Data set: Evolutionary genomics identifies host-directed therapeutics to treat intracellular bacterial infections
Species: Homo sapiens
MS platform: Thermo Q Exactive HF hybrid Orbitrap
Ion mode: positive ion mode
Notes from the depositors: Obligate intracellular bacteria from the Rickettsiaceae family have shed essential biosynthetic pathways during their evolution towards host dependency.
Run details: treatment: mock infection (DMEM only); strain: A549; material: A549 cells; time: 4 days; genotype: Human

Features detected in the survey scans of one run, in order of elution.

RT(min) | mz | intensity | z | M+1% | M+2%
9.60 | 318.177 | 2.2e5 | - | - | -
9.61 | 249.072 | 2.3e6 | 1 | 12 | -
9.61 | 366.096 | 1.1e6 | - | - | -
9.61 | 317.218 | 6.5e5 | - | - | -
9.61 | 516.655 | 6.0e5 | - | - | -
9.61 | 385.717 | 4.0e5 | 3 | 45 | -
9.61 | 516.455 | 4.0e5 | - | - | -
9.61 | 356.549 | 3.1e5 | 3 | 49 | -
9.61 | 251.634 | 4.4e5 | - | - | -
9.61 | 715.792 | 2.9e5 | - | - | -
9.61 | 77.039 | 2.6e5 | - | - | -
9.62 | 664.339 | 1.3e6 | 2 | 71 | -
9.62 | 285.119 | 1.3e6 | 1 | 14 | -
9.62 | 116.071 | 9.4e5 | - | - | -
9.62 | 552.338 | 8.0e5 | 2 | 67 | -
9.62 | 133.097 | 7.3e5 | - | - | -
9.62 | 140.141 | 7.1e5 | - | - | -
9.62 | 292.114 | 6.7e5 | - | - | -
9.62 | 467.254 | 6.3e5 | 2 | 35 | -
9.62 | 184.029 | 6.0e5 | - | - | -
9.62 | 516.856 | 5.0e5 | - | - | -
9.62 | 443.229 | 4.8e5 | 3 | 52 | -
9.62 | 696.419 | 4.0e5 | 3 | 111 | -
9.62 | 556.138 | 3.2e5 | - | - | -
9.62 | 397.261 | 2.7e5 | - | - | -
9.62 | 196.159 | 2.4e5 | - | - | -
9.62 | 304.032 | 2.3e5 | - | - | -
9.63 | 666.132 | 1.9e6 | 1 | 24 | -
9.63 | 504.267 | 8.8e5 | 2 | 65 | -
9.63 | 208.616 | 6.9e5 | - | - | -
9.63 | 268.102 | 5.6e5 | - | - | -
9.63 | 715.935 | 4.1e5 | - | - | -
9.63 | 805.363 | 3.9e5 | 2 | 68 | -
9.63 | 123.114 | 3.5e5 | - | - | -
9.63 | 373.208 | 3.0e5 | - | - | -
9.63 | 502.955 | 2.5e5 | 3 | 129 | -
9.63 | 437.133 | 2.1e6 | 1 | 18 | -
9.63 | 184.117 | 4.8e5 | - | - | -
9.63 | 520.082 | 3.6e5 | - | - | -
9.63 | 840.913 | 2.2e5 | 2 | 132 | -
